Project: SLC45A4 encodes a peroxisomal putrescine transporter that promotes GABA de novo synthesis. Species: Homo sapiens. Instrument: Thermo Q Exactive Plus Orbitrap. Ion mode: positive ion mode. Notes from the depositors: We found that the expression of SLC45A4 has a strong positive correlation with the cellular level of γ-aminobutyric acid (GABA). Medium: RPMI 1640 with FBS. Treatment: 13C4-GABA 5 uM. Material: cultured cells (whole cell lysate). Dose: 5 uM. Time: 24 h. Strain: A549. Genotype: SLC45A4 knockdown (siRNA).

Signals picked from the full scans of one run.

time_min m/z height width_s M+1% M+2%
1.29 854.566 6.4e4 3 - -
1.29 571.931 6.1e4 19 - -
1.30 822.597 1.2e5 5 - -
1.30 537.165 1.0e5 11 - -
1.30 828.549 1.0e5 6 - -
1.30 859.599 9.1e4 7 - -
1.30 861.616 7.4e4 6 - -
1.30 820.617 6.9e4 5 - -
1.30 814.570 6.1e4 3 - -
1.30 435.316 2.4e5 8 - -
1.30 610.183 2.2e5 11 50 36
1.30 749.529 2.1e5 5 - -
1.30 790.570 1.6e5 5 51 -
1.30 856.580 1.2e5 5 - -
1.30 816.585 1.0e5 6 - -
1.30 863.632 7.7e4 5 - -
1.30 577.518 7.7e4 6 - -
1.30 840.619 7.2e4 5 - -
1.30 410.761 6.7e4 5 - -
1.31 774.542 1.4e5 5 52 -
1.31 743.575 1.3e5 5 - -
1.31 797.621 8.0e4 5 - -
1.31 764.555 7.4e4 5 - -
1.31 801.618 7.1e4 5 - -
1.31 686.203 6.1e4 10 - -
1.31 886.628 5.9e4 3 - -
1.31 858.596 1.9e5 6 - -
1.31 797.585 1.6e5 5 - -
1.31 232.169 1.3e5 7 - -
1.31 802.533 9.0e4 7 - -
1.31 214.180 7.3e4 13 - -
1.31 829.552 6.6e4 3 - -
1.31 538.162 6.4e4 12 - -
1.32 790.534 2.1e5 5 61 -
1.32 798.538 1.8e5 6 - -
1.32 862.629 1.7e5 5 - -
1.32 776.556 1.4e5 5 50 -
1.32 860.613 1.4e5 5 - -
1.32 770.510 1.3e5 6 72 -
1.32 793.554 1.3e5 4 - -
1.32 764.598 1.2e5 5 - -
1.32 369.351 1.1e5 6 - -
1.32 703.545 1.1e5 3 - -
1.32 788.518 8.1e4 5 - -
1.32 723.513 7.7e4 6 - -
1.32 742.572 2.5e5 5 - -
1.32 778.534 1.9e5 5 58 -
1.32 772.619 1.8e5 5 44 -
1.32 717.524 1.6e5 4 - -
1.32 800.614 1.6e5 5 - -
1.32 778.572 1.4e5 5 45 -
1.32 772.524 1.4e5 4 45 -
1.32 764.520 1.2e5 4 61 -
1.32 820.581 9.2e4 4 - -
1.32 818.601 8.0e4 5 - -
1.32 714.504 7.4e4 4 - -
1.32 412.777 7.0e4 11 - -
1.32 700.571 6.6e4 4 - -
1.32 759.221 6.1e4 12 - -
1.32 87.056 5.3e4 3 - -
1.32 817.589 5.0e4 4 - -
1.33 752.518 2.7e5 5 44 -
1.33 536.165 2.3e5 12 - -
1.33 814.630 2.2e5 5 43 -
1.33 793.590 2.2e5 5 - -
1.33 738.540 2.0e5 4 51 -
1.33 700.526 1.5e5 4 44 -
1.33 738.504 1.2e5 4 - -
1.33 728.556 1.2e5 4 46 -
1.33 398.761 1.1e5 7 - -
1.33 796.524 1.0e5 5 58 -
1.33 400.271 9.0e4 9 - -
1.33 758.059 6.5e4 3 - -
1.33 865.571 6.1e4 2 - -
1.33 175.090 5.9e4 47 - -
1.33 858.549 5.8e4 3 - -
1.33 857.585 5.8e4 3 - -
1.33 822.634 5.8e4 4 - -
1.33 324.274 5.2e4 3 - -
1.33 320.341 4.1e4 3 - -
1.33 702.541 2.3e5 4 - -
1.33 771.569 2.1e5 5 - -
1.33 692.557 2.0e5 4 51 -
1.33 792.550 2.0e5 4 - -
1.33 740.554 1.5e5 5 47 -
1.33 385.753 1.2e5 7 - -
1.33 702.505 1.0e5 4 59 -
1.33 865.649 9.1e4 5 - -
1.33 890.660 7.6e4 5 - -
1.33 771.067 7.3e4 3 - -
1.33 862.552 6.3e4 3 - -
1.34 692.521 2.1e5 5 53 -
1.34 690.541 2.0e5 4 46 -
1.34 798.596 1.4e5 5 58 -
1.34 105.034 4.8e4 4 - -
1.34 690.505 1.6e5 4 44 -
1.34 625.659 1.2e5 5 - -
1.34 816.621 1.1e5 6 65 -
1.34 864.568 1.0e5 6 - -
1.34 782.058 5.9e4 4 - -
1.34 293.195 5.0e4 4 - -
1.34 755.573 4.7e4 2 - -
1.35 818.636 2.6e5 6 51 -
1.35 864.646 1.2e5 6 - -
1.35 714.540 1.0e5 4 - -
1.35 737.578 9.5e4 4 - -
1.35 844.651 9.1e4 7 - -
1.35 799.541 8.9e4 6 - -
1.35 791.608 7.9e4 6 - -
1.35 833.648 5.2e4 2 - -
1.35 639.675 5.1e4 2 - -
1.35 161.110 4.7e4 2 - -
1.36 726.502 1.8e5 5 46 -
1.36 743.539 1.8e5 4 - -
1.36 399.769 1.7e5 9 - -
1.36 242.284 1.4e5 5 - -
1.36 313.333 1.1e5 4 - -
1.36 674.510 9.2e4 4 - -
1.36 344.329 8.5e4 7 - -
1.36 824.553 8.5e4 5 - -
1.36 571.931 6.6e4 2 - -
1.36 713.711 8.8e4 4 - -
1.36 626.663 6.0e4 4 - -
1.36 190.049 5.4e4 2 - -
1.37 811.662 1.2e5 4 52 -
1.37 359.163 7.1e4 4 - -
1.37 256.299 5.3e4 3 - -
1.37 838.553 4.9e4 3 - -
1.37 813.681 1.2e5 4 56 -
1.37 342.354 1.0e5 4 - -
1.37 731.604 6.6e4 4 - -
1.37 700.488 5.9e4 4 - -
1.37 262.112 4.7e4 9 - -
1.38 701.557 1.9e5 4 - -
1.38 812.543 5.1e4 4 - -
1.38 729.589 5.0e4 2 - -
1.38 300.289 2.2e5 5 - -
1.38 904.588 1.5e5 4 52 -
1.38 792.620 6.3e4 5 - -
1.38 192.138 4.5e4 2 - -
1.38 344.831 4.4e4 2 - -
1.39 304.007 2.1e5 15 - -
1.39 351.001 8.1e4 48 - -
1.39 689.557 6.8e4 5 - -
1.39 102.034 5.0e4 5 - -
1.39 223.058 1.8e5 24 - -
1.39 675.542 1.5e5 4 36 -
1.39 530.287 1.2e5 4 - -
1.39 304.284 1.0e5 4 - -
1.39 391.777 8.9e4 4 - -
1.39 524.334 7.0e4 3 - -
1.39 464.307 6.7e4 3 - -
1.39 270.001 6.0e4 13 - -
1.39 371.263 5.7e4 5 - -
1.39 244.263 4.9e4 4 - -
1.39 225.029 4.6e4 8 - -
1.39 205.998 4.1e4 2 - -
1.40 263.031 6.4e4 15 - -
1.40 496.339 6.0e4 3 - -
1.40 702.562 5.9e4 4 - -
1.40 331.208 5.0e4 5 - -
1.40 289.125 4.6e4 3 - -
1.40 252.188 4.6e4 4 - -
1.40 478.323 1.0e5 4 - -
1.40 316.001 8.2e4 17 - -
1.40 424.282 4.9e4 3 - -
1.40 117.091 4.6e4 5 - -
1.41 257.099 4.3e4 5 - -
1.41 194.146 4.0e4 3 - -
1.42 230.247 4.7e4 3 - -
1.42 155.643 8.9e4 4 - -
1.42 284.206 8.1e4 7 - -
1.42 266.172 7.5e4 5 - -
1.42 438.942 5.1e4 19 - -
1.43 154.645 2.5e5 5 - -
1.43 211.012 1.1e5 14 - -
1.43 241.973 1.0e5 16 - -
1.43 363.954 5.5e4 13 - -
1.43 195.044 5.4e4 18 - -
1.43 240.167 5.0e4 7 - -
1.43 345.987 1.7e5 13 - -
1.43 166.148 6.4e4 2 - -
1.43 302.243 6.1e4 4 - -
1.43 442.960 4.3e4 5 - -
1.43 169.133 3.9e4 7 - -
1.43 201.109 3.2e4 3 - -
1.44 167.166 5.9e4 8 - -
1.44 181.981 2.3e5 15 - -
1.44 239.665 1.7e5 13 - -
1.44 184.971 1.1e5 15 - -
1.44 226.047 6.0e4 18 - -
1.44 107.622 5.2e4 11 - -
1.44 344.227 5.1e4 7 - -
1.44 420.278 4.7e4 32 - -
1.44 225.109 4.4e4 3 - -
1.44 143.118 3.9e4 9 - -
1.45 182.025 2.2e5 21 - -
1.45 157.083 1.6e5 9 - -
1.45 281.951 1.3e5 17 - -
1.45 340.996 1.2e5 18 - -
